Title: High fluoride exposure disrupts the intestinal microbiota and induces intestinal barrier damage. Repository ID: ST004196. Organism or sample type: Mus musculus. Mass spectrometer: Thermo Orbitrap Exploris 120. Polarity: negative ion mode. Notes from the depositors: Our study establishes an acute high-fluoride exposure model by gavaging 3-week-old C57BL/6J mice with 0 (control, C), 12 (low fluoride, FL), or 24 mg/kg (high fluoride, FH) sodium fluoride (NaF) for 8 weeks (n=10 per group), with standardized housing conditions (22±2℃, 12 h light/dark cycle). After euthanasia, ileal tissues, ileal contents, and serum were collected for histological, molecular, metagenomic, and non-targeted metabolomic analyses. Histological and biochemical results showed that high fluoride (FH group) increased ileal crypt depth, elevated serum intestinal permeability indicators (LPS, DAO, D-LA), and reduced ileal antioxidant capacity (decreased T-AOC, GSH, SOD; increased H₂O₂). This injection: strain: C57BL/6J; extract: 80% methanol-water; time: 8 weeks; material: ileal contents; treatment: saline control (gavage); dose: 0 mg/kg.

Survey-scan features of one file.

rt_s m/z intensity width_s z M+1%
347 98.9390 1.6e6 3 - -
347 541.2006 7.4e5 2 1 37
347 467.2667 7.2e5 2 1 32
347 577.2218 5.1e5 2 1 50
347 544.2362 4.2e5 2 1 33
347 549.2266 4.1e5 2 - -
347 341.2114 4.7e5 2 - -
347 474.2675 4.7e5 2 - -
348 233.1542 2.4e6 2 1 14
348 343.2269 2.2e6 10 1 25
348 397.1678 2.2e6 2 1 26
348 333.2194 6.3e5 2 1 21
348 243.1961 6.0e5 2 - -
348 365.2300 5.2e5 2 1 27
348 458.0840 4.8e5 2 - -
348 460.0809 4.7e5 2 - -
348 410.3265 4.1e5 2 - -
348 440.2465 4.1e5 3 - -
348 416.1418 9.6e5 2 1 25
348 445.1733 5.6e5 2 1 19
348 380.1651 5.0e5 3 - -
348 429.2515 7.8e5 2 1 26
348 511.2111 6.2e5 2 1 39
348 436.2826 5.4e5 3 - -
348 461.2633 3.9e5 2 1 37
348 378.2639 8.7e5 2 1 28
348 566.3451 5.2e5 4 1 36
349 402.2640 2.4e6 2 1 28
349 579.3894 2.2e6 3 1 36
349 517.2003 2.0e6 2 1 36
349 340.2484 1.6e6 3 1 18
349 427.2699 1.4e6 3 1 24
349 526.1926 4.8e5 3 - -
349 502.1892 4.2e5 2 1 33
349 426.2674 2.9e6 2 - -
349 577.3735 8.5e5 3 1 38
349 317.2117 4.4e5 2 - -
349 633.3995 4.3e5 4 1 39
350 464.2795 3.2e6 2 1 37
350 440.2798 2.0e6 2 1 25
350 591.3531 1.4e6 3 1 38
350 450.2675 1.2e6 2 1 48
350 313.2379 4.8e5 2 - -
350 373.0443 6.1e5 2 1 33
350 101.9335 3.8e6 3 - -
350 456.2746 8.6e5 2 1 33
350 293.2117 5.6e5 3 - -
350 489.2997 4.4e5 2 1 34
351 129.9361 5.5e5 30 - -
351 731.4000 4.6e5 2 1 39
351 390.2639 4.2e5 3 1 29
351 572.0466 3.9e5 2 - -
351 457.2106 3.4e6 2 1 28
351 393.1943 1.0e6 2 1 28
351 453.3006 1.0e6 2 1 32
351 447.1819 1.0e6 2 1 35
351 536.0700 7.6e5 2 1 31
351 411.2049 4.9e5 2 1 31
351 499.3079 4.9e5 3 1 43
351 529.1411 4.0e5 2 1 53
352 146.9383 4.4e5 41 - -
352 479.2639 4.0e5 3 - -
352 321.2430 8.6e5 3 1 20
352 290.8531 4.9e5 26 - -
352 511.1304 4.6e5 3 1 38
352 328.2486 1.1e6 2 1 20
352 358.2378 3.7e6 2 1 24
352 593.3684 1.0e6 3 1 41
352 378.2639 5.6e5 2 1 24
352 459.2953 4.1e5 3 1 35
353 117.9284 3.0e6 10 - -
353 334.2381 1.9e6 2 1 21
353 443.2907 4.6e5 2 1 30
353 313.2742 4.0e5 7 - -
353 432.2748 2.4e6 2 1 28
353 408.2746 2.2e6 2 1 25
353 98.9390 1.8e6 9 - -
353 337.2377 8.3e5 2 1 23
353 532.1998 5.4e5 2 1 36
353 553.2093 5.1e5 2 1 41
353 508.2000 5.1e5 2 1 37
354 116.9304 4.7e5 3 - -
354 465.2846 2.5e6 2 1 33
354 343.2270 1.1e6 2 1 26
354 446.2904 1.1e6 2 1 28
354 293.2117 1.0e6 2 1 23
355 514.1894 1.1e6 2 1 38
355 314.1392 9.5e5 3 1 20
355 744.5616 6.0e5 14 - -
356 677.2987 8.9e5 2 1 52
356 100.9359 7.1e5 1 - -
356 433.3064 3.7e6 2 1 27
356 334.2381 1.1e6 2 1 22
356 533.2320 6.8e5 2 1 39
356 479.3371 9.2e5 3 1 29
356 433.3311 5.6e5 3 - -
356 354.2640 1.4e6 3 1 26
356 554.3449 5.2e5 3 1 35
357 383.2906 1.2e6 3 1 24
357 416.2797 3.0e6 3 1 29
